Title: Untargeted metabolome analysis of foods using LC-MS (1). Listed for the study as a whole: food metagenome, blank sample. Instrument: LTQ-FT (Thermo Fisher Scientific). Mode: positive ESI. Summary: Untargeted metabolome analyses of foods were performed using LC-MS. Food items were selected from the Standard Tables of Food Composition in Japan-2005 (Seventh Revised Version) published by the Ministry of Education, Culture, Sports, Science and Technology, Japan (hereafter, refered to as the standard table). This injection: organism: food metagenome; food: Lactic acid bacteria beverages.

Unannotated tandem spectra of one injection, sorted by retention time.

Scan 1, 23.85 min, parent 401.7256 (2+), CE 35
# MZ|RelativeIntensity
138.5404|0.032
200.2856|0.046
227.1958|0.048
244.2307|0.544
283.2655|0.042
298.1498|0.131
299.2924|0.773
305.2357|0.038
328.8824|0.041
335.0213|0.048
342.0061|0.072
358.5093|0.212
359.1137|0.069
360.1179|0.040
366.2212|0.217
378.5855|0.043
383.3747|0.172
384.1383|0.300
393.3721|0.273
454.2454|0.294
475.5379|0.051
504.3807|0.928
505.2396|0.245
519.2039|0.046
529.6339|0.143
541.6098|0.061
559.4514|1.000
603.6035|0.062

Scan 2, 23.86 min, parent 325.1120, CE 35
# MZ|RelativeIntensity
126.8784|0.067
134.9263|0.011
144.8502|0.064
150.9912|0.011
162.9283|0.108
164.9430|0.026
167.1459|0.013
216.9799|0.058
222.7696|0.034
228.9125|0.100
234.8701|0.030
241.0747|0.038
246.9767|0.156
250.1393|0.018
253.0195|0.024
258.8420|0.088
261.8752|0.067
268.1685|0.881
269.2714|0.558
271.0009|0.257
278.9895|0.017
288.8398|1.000
294.9480|0.041
306.9846|0.327

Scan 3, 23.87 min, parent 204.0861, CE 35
# MZ|RelativeIntensity
83.9522|0.011
95.9226|0.108
97.0446|0.021
113.9109|0.509
125.9830|0.382
127.0452|0.033
137.9581|0.174
143.9079|0.447
145.0672|0.128
150.0230|0.095
155.9672|0.213
161.9987|0.020
163.0388|0.039
168.0233|1.000
174.0361|0.033
186.0602|0.489
187.0906|0.079

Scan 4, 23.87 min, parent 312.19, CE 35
# MZ|RelativeIntensity
115.8764|0.014
125.9669|0.013
169.1169|0.112
180.1552|0.013
196.9602|1.000
213.1734|0.338
271.0459|0.025
294.1037|0.056
295.0241|0.016
298.1826|0.016
303.0987|0.016

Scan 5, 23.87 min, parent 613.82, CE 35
# MZ|RelativeIntensity
243.7785|0.313
325.2312|0.515
433.0462|0.107
441.0154|1.000
452.5322|0.213
550.9012|0.445
553.8519|0.182
577.5440|0.507
595.0119|0.216
596.3809|0.343

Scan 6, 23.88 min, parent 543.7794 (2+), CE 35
# MZ|RelativeIntensity
184.8907|0.026
372.3594|0.041
373.0520|0.025
381.7098|0.099
382.3271|0.035
420.9528|0.710
435.8336|0.538
436.4566|0.168
444.9260|0.138
445.5654|0.038
453.9016|0.112
461.0215|0.044
461.9778|0.080
462.7230|0.031
483.3061|0.065
493.0810|0.056
499.0894|0.039
502.0738|0.030
517.1823|0.215
525.8553|1.000
526.4610|0.346
528.2306|0.032
531.5082|0.081
534.9363|0.871
553.5045|0.022
663.1038|0.093
724.1538|0.023
762.4983|0.031

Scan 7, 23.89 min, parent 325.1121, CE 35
# MZ|RelativeIntensity
162.8770|0.018
212.0709|0.028
240.8995|0.012
258.9453|0.013
268.1685|1.000
269.1751|0.203
270.8846|0.026
288.2106|0.015
288.8903|0.093
307.1932|0.046

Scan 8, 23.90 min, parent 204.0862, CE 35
# MZ|RelativeIntensity
67.9363|0.011
84.0608|0.066
84.9248|0.039
95.9287|0.106
96.9896|0.040
98.9700|0.013
108.9609|0.019
109.9424|0.017
113.8964|0.581
122.0984|0.011
125.9238|0.398
126.9094|0.066
138.0114|0.211
143.9339|0.442
144.9613|0.113
150.0022|0.050
156.0216|0.300
162.0410|0.029
162.9832|0.072
167.9996|1.000
174.1143|0.015
186.0814|0.566
187.1231|0.060

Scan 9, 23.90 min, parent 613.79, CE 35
# MZ|RelativeIntensity
412.2723|0.121
451.4327|0.127
499.8867|0.161
501.5916|0.283
533.3127|0.373
564.5336|0.153
595.3455|0.418
604.4506|0.303
605.1830|1.000

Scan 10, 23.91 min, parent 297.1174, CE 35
# MZ|RelativeIntensity
99.0304|0.020
110.8600|0.046
134.9441|0.019
156.9022|0.020
159.1022|0.041
171.0854|0.018
181.1513|0.017
182.7931|0.019
196.9546|0.023
201.0630|0.028
207.0844|0.133
219.0445|0.023
225.0201|0.170
231.0449|0.028
236.9289|0.082
238.1885|0.017
240.7807|0.032
243.0051|0.582
251.0472|0.124
258.7714|0.029
260.9743|0.583
269.1182|0.084
270.2202|0.023
275.0973|0.020
279.0232|1.000
283.9868|0.037
287.9156|0.072
288.7037|0.024

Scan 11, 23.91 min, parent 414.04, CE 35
# MZ|RelativeIntensity
202.9958|0.031
281.2265|0.037
301.2616|0.125
306.3524|0.046
316.7885|0.044
324.0823|1.000
336.1829|0.046
339.1365|0.069
354.1793|0.097
357.7073|0.057
360.7631|0.040
366.0900|0.415
378.0552|0.150
387.1433|0.072
395.8922|0.526
396.6563|0.049

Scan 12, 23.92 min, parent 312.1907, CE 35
# MZ|RelativeIntensity
115.9900|0.014
169.0569|0.135
180.1017|0.011
197.0461|1.000
213.1495|0.335
268.1434|0.011
270.8356|0.012
276.9421|0.015
294.1824|0.046
295.0160|0.014

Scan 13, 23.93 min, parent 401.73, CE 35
# MZ|RelativeIntensity
129.9891|0.020
147.1541|0.025
183.0791|0.022
209.1138|0.025
226.2184|0.035
244.1330|0.675
253.9364|0.022
279.0401|0.026
281.3015|0.191
299.2542|1.000
302.1028|0.024
313.0389|0.018
314.9436|0.016
316.2615|0.024
323.3848|0.032
332.2851|0.047
335.0810|0.099
357.8300|0.066
365.3456|0.240
369.4175|0.099
371.1726|0.029
378.1346|0.018
381.3204|0.066
383.2040|0.114
384.2911|0.140
387.8352|0.044
393.1307|0.339
394.0954|0.049

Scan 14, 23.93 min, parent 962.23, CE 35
# MZ|RelativeIntensity
801.6244|0.334
944.5083|1.000

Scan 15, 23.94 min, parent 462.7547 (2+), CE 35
# MZ|RelativeIntensity
372.3236|0.046
373.0334|0.018
405.7731|0.011
420.9817|0.304
435.8509|0.272
436.5564|0.067
444.7866|0.361
445.4619|0.153
453.9885|1.000
530.7154|0.045
537.8024|0.022
557.5662|0.021
604.3495|0.013

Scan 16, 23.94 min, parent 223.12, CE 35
# MZ|RelativeIntensity
96.9053|0.050
98.8693|0.018
127.0709|0.020
147.0684|0.032
153.1686|0.028
154.8412|0.028
156.9242|0.037
158.9119|0.025
161.0385|0.018
162.9262|0.146
168.8797|0.109
176.9932|0.637
182.1735|0.013
186.9285|0.261
190.9586|0.024
192.8848|0.041
195.0825|0.159
202.2535|0.033
204.9328|1.000
207.0107|0.060

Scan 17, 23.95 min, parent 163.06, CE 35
# MZ|RelativeIntensity
85.0009|0.051
90.9521|0.012
97.0572|0.086
100.8937|0.013
102.9901|0.036
106.9873|0.077
116.9818|0.740
126.8605|0.098
134.8756|0.227
144.9201|1.000

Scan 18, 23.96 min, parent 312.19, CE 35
# MZ|RelativeIntensity
168.9743|0.141
191.0049|0.020
197.0187|1.000
213.1939|0.299
252.9064|0.016
256.1937|0.023
274.9935|0.017
276.8325|0.035
294.2834|0.021
294.9623|0.036

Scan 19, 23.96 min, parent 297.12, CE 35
# MZ|RelativeIntensity
110.8955|0.048
133.0428|0.029
135.0481|0.014
158.9267|0.042
163.0658|0.013
170.9135|0.012
178.9647|0.011
201.1056|0.014
204.8543|0.027
207.2147|0.069
213.1847|0.018
219.1099|0.024
225.0155|0.196
233.0986|0.016
237.1162|0.082
243.0448|0.619
247.8398|0.024
248.8347|0.033
251.1513|0.153
255.9231|0.022
259.8475|0.015
261.0828|0.453
269.1115|0.030
277.0507|0.015
279.1310|1.000
281.0203|0.059
288.0687|0.084
291.2703|0.046

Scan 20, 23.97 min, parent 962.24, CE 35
# MZ|RelativeIntensity
528.8911|0.631
529.8408|0.926
779.8649|0.521
787.2897|0.135
884.8682|0.498
890.9073|1.000
944.1736|0.650

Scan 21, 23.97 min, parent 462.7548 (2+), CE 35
# MZ|RelativeIntensity
372.2633|0.034
372.9253|0.016
378.4298|0.011
381.8240|0.069
396.7260|0.012
420.9361|0.242
421.8108|0.014
428.4900|0.012
436.0102|0.207
436.8542|0.030
444.7800|0.299
445.4171|0.142
447.7580|0.014
449.7041|0.015
450.9185|0.028
451.8276|0.014
453.9733|1.000
454.9768|0.047

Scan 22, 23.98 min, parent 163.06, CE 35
# MZ|RelativeIntensity
84.9049|0.035
88.9892|0.017
96.8937|0.061
98.9358|0.029
106.8833|0.042
114.9202|0.121
116.9951|0.737
120.8744|0.014
126.9071|0.117
134.9326|0.289
144.9293|1.000

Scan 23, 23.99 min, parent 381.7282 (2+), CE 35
# MZ|RelativeIntensity
129.1099|0.034
147.0489|0.010
195.0519|0.021
196.2202|0.027
244.0521|0.082
309.5983|0.020
345.1905|0.018
346.3762|0.012
363.2491|0.091
364.5060|0.058
365.2875|0.035
373.4312|1.000
399.5953|0.010
453.5987|0.016
471.5569|0.032
490.0791|0.014
501.4643|0.026
502.4438|0.023
519.4715|0.039
616.5145|0.016
634.3962|0.171
635.5314|0.028

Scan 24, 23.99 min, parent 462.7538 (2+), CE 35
# MZ|RelativeIntensity
372.4340|0.066
373.3073|0.010
381.9280|0.086
406.6792|0.011
420.8523|0.271
421.4786|0.057
425.9066|0.013
426.8402|0.020
436.0531|0.279
444.9409|0.529
449.3382|0.017
450.9426|0.020
453.9497|1.000
585.9078|0.010
603.3925|0.026

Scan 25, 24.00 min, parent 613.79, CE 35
# MZ|RelativeIntensity
325.1585|0.535
397.3173|0.213
398.2518|0.332
410.2337|0.253
433.0919|0.263
452.4425|0.565
463.7431|0.252
494.0410|0.190
572.8832|0.091
574.3309|0.212
577.7803|0.101
584.6546|0.337
586.4446|1.000
595.2138|0.302
596.1056|0.072
604.4653|0.405

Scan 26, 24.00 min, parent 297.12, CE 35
# MZ|RelativeIntensity
111.0307|0.043
146.9339|0.011
152.9817|0.015
159.0616|0.050
166.9765|0.014
179.0083|0.032
179.9000|0.025
181.1127|0.016
201.1078|0.023
207.0172|0.086
219.0902|0.035
225.0594|0.355
229.1927|0.025
229.8835|0.019
231.0133|0.014
237.0446|0.130
239.1653|0.011
243.0348|0.602
251.0611|0.208
253.3038|0.019
255.1658|0.019
256.0882|0.012
261.0011|0.527
269.1785|0.041
278.9952|1.000
280.9421|0.078
285.0138|0.019
287.8600|0.046

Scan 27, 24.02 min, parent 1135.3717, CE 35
# MZ|RelativeIntensity
803.6489|0.522
920.3108|0.975
952.7833|1.000

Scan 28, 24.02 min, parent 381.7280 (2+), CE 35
# MZ|RelativeIntensity
129.1298|0.023
195.0938|0.041
196.1841|0.011
244.2110|0.051
300.2453|0.011
343.7353|0.011
363.1880|0.045
364.2838|0.034
364.9931|0.065
372.6921|0.046
373.4460|1.000
471.5052|0.049
501.4640|0.033
502.4870|0.011
519.4752|0.028
616.4127|0.013
617.5326|0.017
634.4168|0.174
635.4909|0.060

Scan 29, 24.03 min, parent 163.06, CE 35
# MZ|RelativeIntensity
84.9168|0.031
96.8870|0.074
98.9342|0.043
102.9027|0.061
106.8593|0.052
114.9203|0.106
116.9060|0.790
126.9739|0.115
134.8890|0.303
144.8691|1.000

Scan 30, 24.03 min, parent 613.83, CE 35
# MZ|RelativeIntensity
247.2127|0.056
311.3293|0.072
415.6500|0.155
433.3180|0.089
434.0157|0.120
451.3068|0.046
452.3242|0.094
529.8253|0.038
547.4413|0.458
570.5957|0.049
577.6718|0.101
587.2948|0.153
593.2737|0.094
595.1622|1.000
596.3773|0.499

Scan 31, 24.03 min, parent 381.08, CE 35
# MZ|RelativeIntensity
147.0306|0.023
195.0483|0.230
196.0997|0.031
200.8242|0.011
212.0196|0.012
237.2347|0.017
238.2267|0.018
244.1678|0.061
261.2966|0.011
274.8309|0.013
291.9908|0.053
306.2006|0.021
311.3889|0.014
335.1508|0.014
344.3809|0.063
351.0371|0.023
362.2366|0.482
363.2618|0.119
364.6576|0.054
373.2598|1.000

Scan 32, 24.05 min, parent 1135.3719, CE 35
# MZ|RelativeIntensity
425.2039|0.573
888.7810|0.468
1116.6954|1.000

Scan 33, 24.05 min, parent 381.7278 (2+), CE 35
# MZ|RelativeIntensity
129.0131|0.014
195.1781|0.032
244.2155|0.057
363.1772|0.032
364.2005|0.036
365.1070|0.066
373.4103|1.000
375.2929|0.011
420.4783|0.012
471.3721|0.012
501.4651|0.020
502.4818|0.014
519.4138|0.016
634.4133|0.142
635.3839|0.033

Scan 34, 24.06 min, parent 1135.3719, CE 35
# MZ|RelativeIntensity
408.8462|0.254
471.3062|1.000
534.1782|0.295

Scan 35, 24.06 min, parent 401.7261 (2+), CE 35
# MZ|RelativeIntensity
182.8315|0.016
191.1984|0.029
200.1855|0.017
244.1490|0.344
258.1357|0.045
299.2363|0.686
311.5902|0.022
322.3773|0.036
328.9594|0.030
332.2029|0.029
334.8954|0.071
378.3896|0.025
379.5894|0.022
383.3781|0.097
384.3073|0.052
390.4774|0.061
393.1341|0.144
472.4917|0.046
474.5226|0.035
492.3458|0.039
504.3314|1.000
505.0862|0.057
522.6059|0.036
559.5286|0.881
560.4197|0.055
603.2563|0.042
656.4837|0.174
657.6471|0.044

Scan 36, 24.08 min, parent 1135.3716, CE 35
# MZ|RelativeIntensity
332.0656|1.000

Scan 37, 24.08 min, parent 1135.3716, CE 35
# MZ|RelativeIntensity
923.6517|0.492
1049.8022|0.223
1112.2587|1.000
1126.9697|0.223

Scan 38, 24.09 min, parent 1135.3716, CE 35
# MZ|RelativeIntensity
788.7880|0.343
871.1477|0.404
975.2426|1.000

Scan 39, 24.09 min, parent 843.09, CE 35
# MZ|RelativeIntensity
397.0333|0.204
459.2656|0.204
604.4011|0.199
645.7011|0.334
816.0033|1.000
824.3816|0.674

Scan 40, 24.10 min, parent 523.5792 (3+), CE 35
# MZ|RelativeIntensity
442.0887|0.233
451.6672|0.126
457.6749|0.264
461.6339|0.109
463.6816|0.548
469.6545|0.377
477.9249|0.117
482.8088|0.181
505.6666|0.172
507.0261|0.120
511.7113|1.000
512.4863|0.113
513.9456|0.226
554.2516|0.105
596.0604|0.123
614.9141|0.212
637.0448|0.169
643.2250|0.221
645.8918|0.198
651.9206|0.433
652.7005|0.203
658.1215|0.242
661.9550|0.135
677.0852|0.214
685.9255|0.290
695.0312|0.877
703.8118|0.630
704.4701|0.156

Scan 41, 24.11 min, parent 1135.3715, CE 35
# MZ|RelativeIntensity
537.3125|1.000

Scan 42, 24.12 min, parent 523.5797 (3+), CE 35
# MZ|RelativeIntensity
441.9321|0.203
457.5870|0.323
463.6976|0.561
469.6997|0.567
489.5182|0.093
493.6448|0.088
505.4344|0.160
506.1470|0.113
509.7679|0.172
511.7767|0.841
513.9301|0.486
585.7531|0.109
609.0403|0.136
613.8564|0.140
614.7919|0.087
622.9257|0.131
637.0173|0.237
643.2065|0.130
644.1292|0.083
645.8182|0.114
652.0778|0.500
658.1831|0.249
662.0743|0.119
676.9785|0.261
686.0381|0.659
694.8995|1.000
695.5988|0.116
703.9030|0.821

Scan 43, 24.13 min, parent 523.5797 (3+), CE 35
# MZ|RelativeIntensity
409.8314|0.060
441.9727|0.138
451.7740|0.098
457.8052|0.282
463.7351|0.936
464.4402|0.074
469.4323|0.354
470.1302|0.065
478.2570|0.108
482.9128|0.072
489.4471|0.123
505.4716|0.165
506.4102|0.067
511.7868|1.000
512.6055|0.172
623.1155|0.155
652.2792|0.330
658.0992|0.166
658.8600|0.145
662.0331|0.134
668.5004|0.070
677.2321|0.255
685.8599|0.270
686.5201|0.228
694.8979|0.981
695.5638|0.372
704.1516|0.968
704.9781|0.067

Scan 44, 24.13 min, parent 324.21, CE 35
# MZ|RelativeIntensity
212.0394|0.026
268.1465|1.000
289.2288|0.012
306.0961|0.025
306.9217|0.014

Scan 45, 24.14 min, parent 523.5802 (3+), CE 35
# MZ|RelativeIntensity
409.6678|0.148
441.8395|0.160
457.6741|0.306
463.6930|0.742
464.9794|0.132
469.7376|0.259
478.0588|0.130
489.3452|0.188
505.3812|0.119
509.5099|0.100
510.2040|0.123
511.7016|0.918
512.9371|0.110
514.0330|0.613
580.6616|0.099
595.8204|0.098
608.9147|0.187
643.1282|0.252
645.8527|0.131
652.0879|0.592
652.9948|0.125
658.0103|0.426
658.9868|0.100
677.0195|0.273
685.9484|0.826
695.0193|1.000
703.9246|0.994
704.5615|0.214

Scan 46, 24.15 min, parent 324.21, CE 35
# MZ|RelativeIntensity
212.1524|0.028
268.1368|1.000
306.2375|0.015

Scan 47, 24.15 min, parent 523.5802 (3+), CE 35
# MZ|RelativeIntensity
409.7596|0.034
442.0140|0.041
451.6614|0.086
457.7380|0.245
463.7839|0.637
469.5813|0.156
470.1948|0.122
489.5373|0.064
505.7025|0.065
511.8152|0.925
512.7087|0.077
514.2014|0.197
596.2391|0.033
609.3904|0.095
622.9844|0.070
637.1363|0.042
643.4348|0.109
646.0624|0.045
652.3384|0.180
658.3888|0.232
662.1346|0.071
668.6966|0.043
677.1302|0.245
686.1069|0.391
695.0812|1.000
696.0428|0.040
704.1368|0.803
705.0818|0.048

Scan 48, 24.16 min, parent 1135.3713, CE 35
# MZ|RelativeIntensity
831.2084|1.000

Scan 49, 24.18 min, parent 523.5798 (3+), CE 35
# MZ|RelativeIntensity
441.9653|0.058
451.6765|0.097
457.7682|0.273
463.7708|0.686
465.1824|0.045
469.6382|0.360
482.6734|0.066
489.4085|0.118
505.7123|0.078
509.7806|0.067
511.7888|0.722
514.2521|0.162
605.0318|0.067
609.5419|0.085
613.9971|0.048
614.8088|0.069
623.1287|0.140
637.3404|0.067
640.1487|0.046
643.2987|0.123
646.3240|0.061
652.3283|0.320
658.3508|0.171
661.9972|0.075
677.1102|0.178
686.1935|0.388
695.1238|1.000
704.1155|0.667

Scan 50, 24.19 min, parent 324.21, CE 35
# MZ|RelativeIntensity
212.1573|0.030
268.1701|1.000
306.2242|0.016
307.0955|0.012

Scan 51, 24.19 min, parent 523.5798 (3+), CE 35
# MZ|RelativeIntensity
415.8223|0.047
441.8994|0.093
451.9199|0.119
457.8264|0.195
458.5373|0.074
463.7910|0.800
469.8036|0.292
483.0489|0.038
506.3141|0.145
511.8886|0.846
512.6865|0.056
514.2796|0.096
533.7051|0.036
613.9492|0.092
615.2366|0.095
623.1507|0.139
646.7618|0.042
652.6562|0.089
653.2884|0.034
658.5132|0.099
661.9442|0.119
677.1048|0.251
686.1286|0.415
687.0132|0.042
695.1743|1.000
695.9740|0.125
703.9500|0.445
704.6524|0.503
